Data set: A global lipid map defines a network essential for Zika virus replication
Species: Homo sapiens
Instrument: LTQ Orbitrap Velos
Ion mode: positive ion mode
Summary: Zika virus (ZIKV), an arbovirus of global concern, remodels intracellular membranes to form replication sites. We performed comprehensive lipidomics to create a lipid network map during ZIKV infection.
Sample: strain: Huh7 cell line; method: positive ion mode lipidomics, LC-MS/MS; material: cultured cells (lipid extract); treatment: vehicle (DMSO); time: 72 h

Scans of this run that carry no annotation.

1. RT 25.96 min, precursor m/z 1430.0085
(577.6011,24), (578.6068,37), (579.6345,15), (851.5848,38), (852.5833,100),
(853.5798,59)

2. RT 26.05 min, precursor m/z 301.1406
(121.1616,14), (149.0453,6), (151.1863,6), (161.0742,5), (172.8634,5),
(177.1143,10), (179.1240,6), (190.9697,24), (217.1791,24), (219.2083,10),
(223.1513,24), (240.2988,100), (245.0564,38), (255.1340,41), (260.1403,11),
(266.1592,22), (268.3129,34), (272.2616,35), (282.3377,16), (283.2481,42)

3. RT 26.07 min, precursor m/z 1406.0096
(811.4668,18), (828.7517,100), (843.8622,19), (867.2749,21), (870.5830,8),
(885.8553,25), (1314.0577,23), (1345.8885,11), (1387.3101,20), (1388.2006,54)

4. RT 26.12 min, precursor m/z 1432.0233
(577.6138,21), (578.7467,26), (579.6698,17), (580.7003,18), (581.7737,4),
(605.7476,7), (625.6810,7), (703.6485,6), (825.4546,6), (826.6954,10),
(834.7185,5), (837.6359,6), (851.9067,16), (852.6930,56), (853.5981,100),
(854.6509,97), (855.5663,51), (856.8929,6), (857.7228,20), (859.4648,9),
(881.7552,9), (885.5439,6), (1288.1929,9), (1300.2070,5), (1342.0901,4),
(1380.2358,9), (1387.2025,4), (1387.9336,5), (1414.1930,36)

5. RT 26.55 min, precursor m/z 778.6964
(479.5133,14), (481.5261,12), (493.5276,22), (507.5272,100), (508.2762,6),
(509.5525,6), (519.5407,22), (521.5680,12), (533.5504,17), (535.5541,43),
(547.5538,24), (561.5655,14), (575.6057,5), (743.6550,18), (761.5850,27)

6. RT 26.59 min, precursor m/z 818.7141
(311.2942,6), (312.3134,4), (494.5503,7), (518.5520,10), (519.5541,28),
(520.5515,54), (521.5624,46), (522.5557,17), (523.5573,11), (545.5958,42),
(546.5826,94), (547.5792,100), (548.5958,84), (549.5877,53), (572.6199,6),
(573.6234,23), (574.6071,55), (575.5977,45), (576.6494,14), (577.6183,10),
(782.8616,10), (783.8016,18), (800.8466,41), (801.8293,72)

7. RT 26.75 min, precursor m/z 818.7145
(493.5358,6), (494.5506,15), (495.5453,10), (518.6011,5), (519.5568,18),
(520.5707,21), (521.5776,29), (522.5651,33), (523.5999,21), (545.6157,26),
(546.6077,56), (547.5814,100), (548.5811,97), (549.5754,68), (550.5420,11),
(551.5947,5), (572.6128,7), (573.6271,13), (574.6063,20), (575.6191,25),
(576.6026,15), (577.6138,11), (782.8245,5), (783.7953,10), (800.8397,22),
(801.8134,48)

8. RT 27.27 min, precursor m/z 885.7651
(548.6025,4), (562.6716,5), (573.6342,5), (574.5932,9), (586.6369,7),
(587.6179,18), (588.5971,34), (589.5794,4), (590.6281,4), (599.6201,9),
(600.5877,19), (602.6265,6), (613.6371,7), (614.6223,14), (850.8578,9),
(868.8447,100)

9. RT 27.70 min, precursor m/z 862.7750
(536.6735,4), (548.5921,8), (549.6177,9), (550.6868,5), (551.5901,7),
(561.6373,17), (562.6224,66), (563.5961,81), (564.6162,42), (565.6933,45),
(574.6312,13), (575.6284,37), (576.6373,74), (577.6499,85), (588.6445,8),
(589.6419,34), (590.6544,81), (591.6241,100), (592.7393,7), (593.6584,5),
(602.6303,16), (603.6591,22), (604.6375,9), (605.6354,13), (617.7091,4),
(827.8482,17), (845.2639,12), (845.9022,100)

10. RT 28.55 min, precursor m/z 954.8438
(601.6010,4), (603.5991,19), (627.6970,5), (629.6393,13), (655.6472,34),
(657.6462,5), (683.7296,8), (919.9351,10), (937.9089,100)

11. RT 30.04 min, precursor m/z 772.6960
(367.4128,5), (369.4220,100), (631.7254,5), (755.8625,18)

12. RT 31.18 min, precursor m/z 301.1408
(106.0648,68), (284.2938,100)
